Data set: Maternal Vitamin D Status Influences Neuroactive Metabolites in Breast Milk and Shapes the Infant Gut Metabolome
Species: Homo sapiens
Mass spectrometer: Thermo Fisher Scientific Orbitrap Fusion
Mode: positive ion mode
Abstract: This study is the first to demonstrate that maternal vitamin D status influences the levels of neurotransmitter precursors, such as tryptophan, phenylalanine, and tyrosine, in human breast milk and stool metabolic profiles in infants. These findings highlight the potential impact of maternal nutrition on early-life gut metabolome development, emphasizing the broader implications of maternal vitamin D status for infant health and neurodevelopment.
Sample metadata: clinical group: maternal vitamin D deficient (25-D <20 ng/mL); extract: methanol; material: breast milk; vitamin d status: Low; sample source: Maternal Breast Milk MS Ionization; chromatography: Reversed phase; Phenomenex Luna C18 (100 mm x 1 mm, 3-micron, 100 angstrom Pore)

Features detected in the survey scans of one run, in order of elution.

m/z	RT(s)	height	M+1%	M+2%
204.1383	1388	1.7e4	-	-
371.3485	1388	1.5e4	-	-
371.2312	1389	1.7e4	-	-
371.4014	1389	1.7e4	-	-
372.3035	1390	1.9e4	-	-
255.2430	1391	1.4e4	-	-
480.3078	1391	6.5e4	-	-
371.2836	1392	1.6e4	-	-
293.2110	1393	2.8e4	24	-
209.1536	1393	2.2e4	-	-
481.3112	1393	1.6e4	-	-
333.2035	1394	2.2e4	-	-
371.2597	1394	1.8e4	-	-
311.2216	1395	1.9e4	-	-
438.2974	1397	5.4e4	24	-
372.3005	1397	1.5e4	-	-
343.1540	1397	1.4e4	-	-
365.1363	1398	1.7e4	29	-
249.1849	1398	6.2e4	-	-
372.3035	1398	1.7e4	-	-
286.9062	1398	1.2e4	-	-
371.3289	1400	9.6e4	-	-
271.2267	1400	5.4e4	-	-
250.1882	1400	1.2e4	-	-
257.1900	1402	1.3e4	-	-
272.2301	1403	1.2e4	-	-
371.3442	1403	2.0e4	-	-
471.2456	1403	1.3e4	-	-
371.2642	1404	2.1e4	-	-
291.2529	1405	3.0e4	20	-
313.2350	1405	2.9e4	-	-
372.3035	1406	2.1e4	-	-
308.2794	1407	2.1e4	-	-
506.3235	1407	1.6e4	-	-
294.2063	1408	2.3e4	-	-
221.1172	1408	2.2e4	-	-
195.1380	1408	1.8e4	-	-
371.2876	1408	1.4e4	-	-
258.2427	1408	1.3e4	-	-
255.2318	1409	3.8e4	-	-
247.2267	1409	1.6e4	-	-
112.5197	1409	1.5e4	-	-
335.2791	1409	1.4e4	-	-
203.1430	1411	2.1e4	-	-
371.3632	1411	2.0e4	-	-
371.4028	1412	1.6e4	-	-
371.3362	1412	3.8e4	-	-
298.7050	1414	1.3e4	-	-
371.3659	1416	2.8e4	-	-
371.2669	1416	1.9e4	-	-
317.2086	1416	8.4e4	-	-
355.2246	1416	1.9e4	-	-
371.2882	1416	1.8e4	-	-
179.1431	1417	2.5e4	-	-
371.4013	1417	1.5e4	-	-
392.1728	1418	2.1e4	-	-
620.4356	1418	1.4e4	-	-
318.2120	1418	2.0e4	-	-
372.3038	1420	2.1e4	-	-
576.4095	1420	1.7e4	-	-
371.2795	1420	1.2e4	-	-
472.3319	1421	1.2e4	54	-
112.5196	1422	1.3e4	-	-
371.2622	1423	2.0e4	-	-
371.2272	1423	1.7e4	-	-
195.0877	1423	9.2e4	-	-
371.3010	1423	8.6e4	-	-
253.2162	1423	1.3e4	-	-
371.4008	1424	1.5e4	-	-
277.6902	1426	3.5e4	-	-
343.1540	1426	3.4e4	-	-
532.3837	1426	1.6e4	-	-
112.5193	1426	1.3e4	-	-
488.3575	1427	1.2e4	-	-
371.2739	1427	1.1e4	-	-
281.2475	1429	2.5e4	-	-
163.0754	1430	5.2e4	12	-
365.1362	1430	4.9e4	25	-
272.2583	1430	1.5e4	-	-
400.3054	1430	1.4e4	-	-
444.3317	1430	1.1e4	-	-
610.3630	1430	2.5e4	-	-
112.5195	1430	1.1e4	-	-
383.2787	1431	1.3e4	-	-
319.2267	1432	2.0e4	-	-
371.3683	1432	1.7e4	-	-
356.2797	1432	2.2e4	32	-
372.3035	1432	1.6e4	-	-
371.4036	1433	1.3e4	-	-
371.2791	1433	1.3e4	-	-
227.1278	1433	1.9e4	-	-
405.2613	1433	1.2e4	-	-
361.2352	1434	2.0e4	-	-
183.1016	1434	2.8e4	-	-
372.3005	1435	1.5e4	-	-
317.2086	1436	7.4e4	23	-
371.2617	1436	1.9e4	-	-
371.2876	1436	1.7e4	-	-
312.2532	1436	1.3e4	-	-
464.3130	1436	4.6e4	31	-
306.6910	1436	2.3e4	-	-
371.2269	1436	1.9e4	-	-
372.3037	1437	2.3e4	-	-
371.3575	1437	1.1e4	-	-
392.1729	1437	1.6e4	-	-
369.3189	1439	1.8e4	-	-
298.2035	1439	3.1e4	-	-
256.1456	1439	1.5e4	-	-
112.5196	1439	1.2e4	-	-
372.3465	1439	1.1e4	-	-
371.2289	1441	1.6e4	-	-
372.3036	1442	2.0e4	-	-
421.2322	1443	6.1e4	19	-
444.3080	1443	2.2e4	-	-
467.2876	1443	1.5e4	-	-
457.3032	1443	1.4e4	-	-
371.3009	1443	9.1e4	-	-
207.0175	1444	5.0e4	-	-
167.9864	1445	1.8e4	-	-
363.2202	1446	2.1e4	24	-
165.9910	1447	4.2e4	-	-
278.1919	1449	1.2e4	-	-
371.3004	1449	8.7e4	-	-
112.5197	1449	1.3e4	-	-
371.2613	1450	2.2e4	-	-
371.3635	1450	2.1e4	-	-
273.1849	1450	2.2e4	-	-
372.3038	1452	2.3e4	-	-
371.3402	1453	2.1e4	-	-
371.3571	1453	1.4e4	-	-
371.4020	1454	1.4e4	-	-
372.3014	1456	1.7e4	-	-
371.2263	1456	1.5e4	-	-
369.3193	1456	1.5e4	-	-
335.1252	1457	2.5e4	-	-
322.1310	1457	1.5e4	-	-
371.2883	1458	1.6e4	-	-
124.0870	1459	9.5e4	-	-
614.4462	1459	1.1e4	-	-
351.0995	1460	1.3e4	-	-
371.3618	1461	1.4e4	-	-
269.2475	1461	1.4e4	-	-
371.3007	1462	8.5e4	-	-
371.2303	1463	1.5e4	-	-
570.4203	1464	1.5e4	-	-
209.0130	1466	2.3e4	-	-
379.2381	1466	1.6e4	-	-
472.3318	1466	1.2e4	-	-
524.8708	1468	2.5e4	-	-
328.7010	1468	3.8e4	49	-
280.2352	1469	3.0e4	-	-
502.3597	1469	1.3e4	-	-
298.2457	1469	4.6e4	-	-
471.8303	1469	1.7e4	-	-
372.3036	1470	2.3e4	-	-
371.3485	1470	1.6e4	-	-
306.1897	1471	5.6e4	-	-
523.8721	1471	4.5e4	72	-
319.2243	1471	3.5e4	22	-
371.2267	1471	1.7e4	-	-
353.1621	1471	1.6e4	-	-
371.2676	1471	1.4e4	-	-
526.3942	1471	1.4e4	-	-
482.3682	1471	1.4e4	-	-
308.1929	1472	1.2e4	-	-
329.2685	1474	1.8e4	-	-
327.7032	1474	8.6e4	-	-
309.1863	1474	2.5e4	-	-
305.6913	1475	3.6e4	-	-
371.3989	1475	1.5e4	-	-
273.1848	1476	8.9e4	20	-
487.3236	1476	1.3e4	-	-
525.3715	1477	2.1e4	61	-
399.2715	1477	1.7e4	-	-
308.6890	1477	4.4e4	-	-
328.2046	1477	3.4e4	-	-
371.3006	1478	9.0e4	24	-
443.2975	1478	1.6e4	-	-
112.5197	1478	1.4e4	-	-
361.2222	1479	4.0e4	-	-
371.2630	1479	1.8e4	-	-
438.3421	1479	1.2e4	-	-
321.2422	1480	1.5e4	-	-
378.2482	1480	1.3e4	-	-
383.2036	1480	4.3e4	20	-
371.2272	1480	1.6e4	-	-
371.2659	1481	2.4e4	-	-
355.2458	1481	1.5e4	-	-
209.0696	1484	1.6e4	-	-
205.0859	1485	9.5e4	13	-
301.1409	1485	5.5e4	15	-
303.1806	1485	2.2e4	-	-
429.3684	1485	1.4e4	-	-
341.1283	1485	7.6e4	-	-
227.2005	1485	1.6e4	-	-
176.9539	1485	1.3e4	-	-
371.3007	1486	9.8e4	-	-
371.3525	1486	1.3e4	-	-
344.1521	1487	1.8e4	-	-
337.1573	1487	1.6e4	-	-
